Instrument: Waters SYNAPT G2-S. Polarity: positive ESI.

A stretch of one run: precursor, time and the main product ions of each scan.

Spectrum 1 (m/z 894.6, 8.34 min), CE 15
High (over 50%):
86.1; 120.1; 129.1; 741.4; 811.9; 851.2; 881.1; 889.7; 893.0; 894.3

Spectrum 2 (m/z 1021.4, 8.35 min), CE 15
High (over 50%):
112.3; 899.3; 927.0; 953.1; 1017.1; 1021.4; 1021.5; 1021.5; 1021.6; 1021.7

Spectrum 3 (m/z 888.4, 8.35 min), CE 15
High (over 50%):
120.2; 218.5; 787.0; 885.4
Mid (10 to 50%):
70.1; 120.1; 136.1; 882.3; 884.9; 888.6

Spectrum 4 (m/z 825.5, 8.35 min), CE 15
High (over 50%):
84.1; 86.1; 120.1; 136.1; 751.1; 766.6; 772.3; 774.8; 794.4; 825.6

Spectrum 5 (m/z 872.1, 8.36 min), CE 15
High (over 50%):
94.1; 129.1; 136.1; 689.6; 771.6; 801.8; 803.0; 837.0; 841.3; 856.5

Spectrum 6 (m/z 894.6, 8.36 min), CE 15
High (over 50%):
120.1; 765.7; 774.4; 856.7; 872.7; 894.3; 894.9
Mid (10 to 50%):
729.7; 810.3; 878.9

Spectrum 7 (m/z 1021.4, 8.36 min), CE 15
High (over 50%):
1021.3; 1021.5; 1021.6; 1021.8
Mid (10 to 50%):
92.5; 946.0; 1014.9; 1021.3; 1021.5; 1021.7

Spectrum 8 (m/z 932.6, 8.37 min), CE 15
High (over 50%):
54.4; 55.3; 64.5; 69.5; 74.3; 87.4; 155.6; 749.6; 819.7; 917.4

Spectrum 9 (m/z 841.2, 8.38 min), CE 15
High (over 50%):
84.1; 86.1; 120.1; 136.1; 166.2; 166.4; 691.4; 810.3; 814.5; 824.5

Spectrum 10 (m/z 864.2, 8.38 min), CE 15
High (over 50%):
84.1; 129.1; 755.2; 765.1; 779.7; 799.0; 814.3; 849.0; 855.5; 859.8

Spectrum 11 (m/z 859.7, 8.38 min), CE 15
High (over 50%):
120.1; 129.1; 136.1; 836.8; 838.2; 848.3; 853.5
Mid (10 to 50%):
84.1; 789.8; 826.2

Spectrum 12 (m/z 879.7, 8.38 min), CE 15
High (over 50%):
120.1; 718.7; 826.2; 838.3; 847.1; 852.7; 857.7; 862.3; 878.1
Mid (10 to 50%):
715.2

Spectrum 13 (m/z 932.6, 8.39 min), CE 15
High (over 50%):
692.8; 750.1; 754.9; 844.8; 884.6; 909.6; 916.6; 922.7; 928.4; 929.0

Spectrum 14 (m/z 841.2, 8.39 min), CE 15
High (over 50%):
86.1; 120.1; 129.1; 775.4; 801.1; 824.7; 829.2
Mid (10 to 50%):
84.1; 757.0; 831.2

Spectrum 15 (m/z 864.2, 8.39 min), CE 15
High (over 50%):
86.1; 120.1; 716.4; 748.7; 783.2; 800.4; 816.6; 817.2; 817.3; 828.8

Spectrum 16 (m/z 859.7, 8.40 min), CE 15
High (over 50%):
84.1; 120.1; 756.9; 803.3; 818.9; 826.8; 837.3; 855.0; 856.7; 857.8

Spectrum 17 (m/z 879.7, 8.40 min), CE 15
High (over 50%):
70.1; 688.1; 771.8; 774.8; 779.9; 793.7; 816.4; 826.4; 853.9; 879.9

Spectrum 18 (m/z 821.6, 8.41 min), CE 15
High (over 50%):
61.0; 80.8; 95.6; 96.0; 105.1; 110.1; 114.7; 123.4; 163.1; 796.2

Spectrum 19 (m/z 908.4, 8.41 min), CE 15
High (over 50%):
89.7; 120.1; 694.3; 850.3; 858.5; 868.5; 884.6; 890.4; 903.1; 908.5

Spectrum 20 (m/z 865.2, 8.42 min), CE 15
High (over 50%):
191.2; 232.0; 828.9; 850.4
Mid (10 to 50%):
120.1; 821.3; 832.8; 852.9; 855.5; 859.8

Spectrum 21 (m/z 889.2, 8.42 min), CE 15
High (over 50%):
154.4; 720.2; 831.4
Mid (10 to 50%):
86.1; 120.1; 766.2; 774.4; 842.0; 851.7; 889.2

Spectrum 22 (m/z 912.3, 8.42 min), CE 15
High (over 50%):
854.8; 857.5; 877.3; 892.1; 893.3; 904.3; 905.2
Mid (10 to 50%):
129.1; 813.6; 896.8

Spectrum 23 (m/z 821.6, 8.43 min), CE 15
High (over 50%):
120.1; 129.1; 729.6; 757.2; 757.3; 780.8; 789.2; 790.9; 799.0; 803.9

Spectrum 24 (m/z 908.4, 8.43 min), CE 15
High (over 50%):
832.8; 869.0; 897.2; 905.6; 908.4
Mid (10 to 50%):
86.1; 703.5; 828.7; 881.4; 891.8

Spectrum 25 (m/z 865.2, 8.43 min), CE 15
High (over 50%):
84.1; 742.4; 751.5; 793.9; 805.9; 824.7; 829.8; 856.1; 858.4; 865.1

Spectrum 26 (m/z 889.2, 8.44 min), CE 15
High (over 50%):
800.5; 837.6; 873.4; 875.3; 884.3; 888.9; 889.3
Mid (10 to 50%):
780.6; 784.4; 889.5

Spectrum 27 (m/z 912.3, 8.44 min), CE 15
High (over 50%):
120.1; 816.3; 826.4; 837.0; 879.5; 894.5; 903.6; 906.2; 908.3; 909.6

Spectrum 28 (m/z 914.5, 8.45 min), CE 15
High (over 50%):
51.8; 68.5; 88.6; 94.8; 94.9; 884.3; 887.3; 895.0; 908.1; 914.3

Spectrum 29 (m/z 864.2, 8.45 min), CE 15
High (over 50%):
120.1; 129.1; 845.7; 850.9; 854.1; 861.7
Mid (10 to 50%):
762.6; 781.4; 817.3; 817.9

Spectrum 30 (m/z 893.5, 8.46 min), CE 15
High (over 50%):
120.1; 212.4; 824.6; 849.5; 851.0; 857.2; 890.4; 891.9; 893.3; 893.8

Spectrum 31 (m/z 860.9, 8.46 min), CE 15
High (over 50%):
84.1; 256.7; 715.7; 772.7; 818.1; 820.4; 844.5; 847.9; 855.4; 858.4

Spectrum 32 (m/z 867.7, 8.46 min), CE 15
High (over 50%):
120.1; 129.1; 138.6; 154.2; 750.6; 783.8; 792.5; 842.3; 850.3; 867.7

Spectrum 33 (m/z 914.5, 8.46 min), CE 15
High (over 50%):
256.7; 747.5; 786.8; 846.3; 855.8; 878.0; 880.0; 893.8; 909.1
Mid (10 to 50%):
824.7

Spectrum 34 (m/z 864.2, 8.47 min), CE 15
High (over 50%):
84.1; 120.1; 136.1; 685.7; 787.6; 827.2; 833.7; 840.0; 851.9; 864.1

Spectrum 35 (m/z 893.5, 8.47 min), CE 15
High (over 50%):
160.1; 780.0; 831.7; 887.2; 893.3; 893.8
Mid (10 to 50%):
129.1; 131.4; 868.0; 874.6

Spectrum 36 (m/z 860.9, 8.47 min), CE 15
High (over 50%):
86.1; 120.1; 790.5; 814.4; 824.0; 831.3; 853.8
Mid (10 to 50%):
747.3; 789.8; 799.5

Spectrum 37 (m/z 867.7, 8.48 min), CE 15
High (over 50%):
120.1; 806.7; 812.6; 832.9; 850.5; 853.9; 861.6; 867.4
Mid (10 to 50%):
772.8; 865.9

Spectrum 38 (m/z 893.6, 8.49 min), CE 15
High (over 50%):
51.5; 54.2; 56.6; 60.1; 70.3; 129.1; 130.3; 831.4; 854.2; 879.0

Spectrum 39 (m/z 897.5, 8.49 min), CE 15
High (over 50%):
235.7; 764.6; 884.3; 886.7; 897.6
Mid (10 to 50%):
840.5; 841.8; 850.6; 857.1; 871.6

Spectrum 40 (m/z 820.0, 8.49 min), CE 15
High (over 50%):
84.1; 120.1; 126.6; 129.1; 156.8; 716.5; 725.3; 735.0; 794.0; 814.2

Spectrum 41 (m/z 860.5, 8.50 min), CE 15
High (over 50%):
86.1; 110.1; 129.1; 689.4; 827.0; 843.9; 845.2; 853.2; 853.5; 860.2

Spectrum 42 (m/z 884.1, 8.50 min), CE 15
High (over 50%):
136.1; 231.5; 747.9; 793.8; 803.4; 845.4; 866.6; 882.2; 883.8
Mid (10 to 50%):
787.8

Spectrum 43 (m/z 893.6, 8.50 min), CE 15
High (over 50%):
120.1; 129.1; 843.7; 855.6; 862.0; 871.1; 882.6; 893.7; 893.8; 894.0

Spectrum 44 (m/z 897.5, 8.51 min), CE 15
High (over 50%):
207.2; 852.2; 860.0; 883.1
Mid (10 to 50%):
84.1; 120.1; 845.9; 887.0; 894.7; 897.6

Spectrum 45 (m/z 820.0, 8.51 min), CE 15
High (over 50%):
120.1; 136.1; 727.6; 748.9; 771.0; 800.5
Mid (10 to 50%):
84.1; 716.6; 804.2; 820.2

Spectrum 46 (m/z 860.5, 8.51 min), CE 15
High (over 50%):
129.1; 136.1; 258.2; 813.9; 828.7; 829.2
Mid (10 to 50%):
761.3; 807.1; 843.0; 860.6

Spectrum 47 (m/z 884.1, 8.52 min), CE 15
High (over 50%):
120.1; 129.1; 731.1; 744.7; 831.9; 844.6; 859.8; 861.1; 877.1; 883.8

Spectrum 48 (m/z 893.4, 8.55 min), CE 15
High (over 50%):
52.5; 62.6; 69.7; 70.8; 196.8; 231.4; 261.8; 473.4; 837.2; 850.7

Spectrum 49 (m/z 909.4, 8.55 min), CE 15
High (over 50%):
724.6; 856.7; 869.1; 882.5; 905.2; 909.8
Mid (10 to 50%):
879.7; 880.8; 904.9; 909.1

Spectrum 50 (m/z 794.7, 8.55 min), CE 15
High (over 50%):
129.1; 244.3; 789.6
Mid (10 to 50%):
86.1; 120.1; 136.1; 725.7; 749.6; 757.5; 777.6

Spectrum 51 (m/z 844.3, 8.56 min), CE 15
High (over 50%):
70.1; 129.1; 136.1; 703.3; 801.1; 810.8; 825.3; 829.0; 838.4; 838.9

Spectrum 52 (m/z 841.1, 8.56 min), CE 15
High (over 50%):
84.1; 86.1; 129.1; 717.4; 764.0; 813.5; 837.6
Mid (10 to 50%):
791.6; 812.4; 822.5

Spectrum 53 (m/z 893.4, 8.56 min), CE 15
High (over 50%):
120.1; 129.1; 136.1; 782.9; 867.9; 879.4; 882.3; 885.8; 893.1; 893.8

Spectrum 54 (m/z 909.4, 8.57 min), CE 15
High (over 50%):
169.1; 190.5; 826.6; 877.4; 877.8; 894.3; 905.6
Mid (10 to 50%):
258.5; 809.0; 845.2

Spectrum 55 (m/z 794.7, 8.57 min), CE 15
High (over 50%):
84.1; 120.1; 761.2
Mid (10 to 50%):
86.1; 129.1; 701.1; 739.3; 763.2; 791.4; 793.0

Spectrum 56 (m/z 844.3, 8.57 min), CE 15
High (over 50%):
120.1; 129.1; 750.0; 754.7; 784.5; 796.1; 808.5; 814.1; 828.5; 844.3

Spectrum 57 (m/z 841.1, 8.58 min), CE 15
High (over 50%):
84.1; 86.1; 120.1; 129.1; 757.4; 775.2; 786.4; 837.1; 838.3
Mid (10 to 50%):
718.1

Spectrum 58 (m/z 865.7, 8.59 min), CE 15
High (over 50%):
55.2; 59.9; 63.1; 67.2; 69.3; 70.1; 93.2; 743.2; 758.4; 782.4

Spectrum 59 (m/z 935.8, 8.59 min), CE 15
High (over 50%):
880.6; 902.1; 931.2
Mid (10 to 50%):
814.1; 843.1; 849.6; 878.7; 882.4; 907.0; 910.5

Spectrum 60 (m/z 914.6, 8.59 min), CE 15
High (over 50%):
677.6; 834.4; 848.3; 865.4; 873.3; 876.4; 883.0; 891.6; 911.9; 914.9
